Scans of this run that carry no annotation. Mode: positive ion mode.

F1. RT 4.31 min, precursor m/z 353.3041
351.2138(1.00)
91.0559(0.34)
338.2143(0.34)
226.0614(0.29)
255.1305(0.25)
259.1255(0.25)
327.1660(0.24)
165.9284(0.22)
229.9918(0.22)
353.2993(0.22)
213.1669(0.20)
287.2206(0.20)
292.1146(0.20)
293.9301(0.20)

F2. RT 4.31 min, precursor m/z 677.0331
641.9218(1.00)
666.3814(0.89)
412.1414(0.86)
293.1528(0.77)
658.4276(0.75)
188.1041(0.74)
146.0916(0.71)
256.1646(0.71)
659.1361(0.70)
207.0692(0.69)
353.2133(0.66)
354.0927(0.66)
674.3838(0.64)
163.0699(0.63)

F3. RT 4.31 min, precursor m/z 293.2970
244.0803(1.00)
273.2472(0.84)
148.9703(0.81)
291.1528(0.81)
140.1028(0.78)
160.1334(0.78)
230.2756(0.76)
106.8534(0.75)
151.1153(0.73)
159.0320(0.71)
181.0188(0.67)
185.1356(0.65)
277.2154(0.65)
203.7693(0.63)

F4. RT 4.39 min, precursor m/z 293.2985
160.1337(1.00)
118.1090(0.79)
142.1261(0.76)
273.1482(0.76)
234.1110(0.66)
291.1531(0.66)
161.1394(0.63)
235.0437(0.62)
291.2034(0.60)
127.1264(0.59)
226.1089(0.59)
274.2148(0.54)
249.9283(0.53)
273.1745(0.51)

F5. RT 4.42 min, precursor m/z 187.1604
145.1065(1.00)
169.0832(0.40)
79.0184(0.32)
143.1028(0.31)
145.9312(0.31)
96.0870(0.30)
182.0938(0.30)
128.9842(0.29)
118.9909(0.28)
143.9945(0.28)
185.0758(0.28)
167.0991(0.26)
145.0231(0.25)
185.1096(0.25)

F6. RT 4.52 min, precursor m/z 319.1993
317.1723(1.00)
261.1184(0.69)
279.1136(0.68)
317.2142(0.60)
247.0332(0.58)
196.1104(0.53)
182.9946(0.51)
303.0889(0.51)
247.1270(0.46)
259.0997(0.42)
229.0902(0.41)
160.1304(0.36)
256.2376(0.28)

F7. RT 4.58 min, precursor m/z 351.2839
329.0580(1.00)
221.0744(0.96)
349.2633(0.96)
349.1332(0.90)
218.1784(0.88)
291.1660(0.88)
305.1361(0.82)
261.1311(0.80)
333.2006(0.80)
351.2876(0.80)
107.0447(0.74)
137.0574(0.74)
349.1858(0.74)
275.1317(0.69)

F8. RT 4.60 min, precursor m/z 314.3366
149.0674(1.00)
107.0860(0.89)
278.2433(0.89)
135.0058(0.86)
268.1038(0.78)
294.2064(0.76)
298.1929(0.70)
235.1659(0.68)
162.8996(0.63)
257.0060(0.62)
277.2352(0.60)
249.1489(0.54)
161.0534(0.51)
183.2074(0.51)

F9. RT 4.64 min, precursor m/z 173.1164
130.0079(1.00)
99.0650(0.94)
150.1066(0.84)
116.9744(0.80)
146.0507(0.73)
132.0031(0.69)
156.0672(0.65)
111.0741(0.63)

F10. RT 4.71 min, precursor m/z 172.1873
128.1064(1.00)
155.1065(0.73)
131.9984(0.72)
142.1226(0.67)
130.0052(0.65)
115.0603(0.64)
114.0922(0.61)
100.8615(0.40)
152.1026(0.29)
143.1172(0.20)

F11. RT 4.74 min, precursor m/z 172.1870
130.0124(1.00)
150.1188(0.98)
128.1118(0.91)
156.1392(0.79)
161.1266(0.78)
140.9472(0.62)
150.0139(0.48)
170.0497(0.34)
129.8899(0.28)
143.1124(0.17)
170.2055(0.16)

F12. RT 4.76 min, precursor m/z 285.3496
240.2324(1.00)
253.0941(0.29)
89.0581(0.25)
227.1369(0.23)
86.1176(0.23)
239.9816(0.23)
267.2185(0.21)
107.9651(0.21)
226.0854(0.21)
219.1057(0.21)
241.2353(0.20)
217.2099(0.18)
105.0755(0.18)
185.0599(0.17)

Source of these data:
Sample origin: Homo sapiens
MS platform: maXis
Method: electrospray ionization (positive), C18 reverse phase, maXis Impact
Clinical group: healthy
Material: skin swab
Extract: ethanol-water (1:1)
Dataset: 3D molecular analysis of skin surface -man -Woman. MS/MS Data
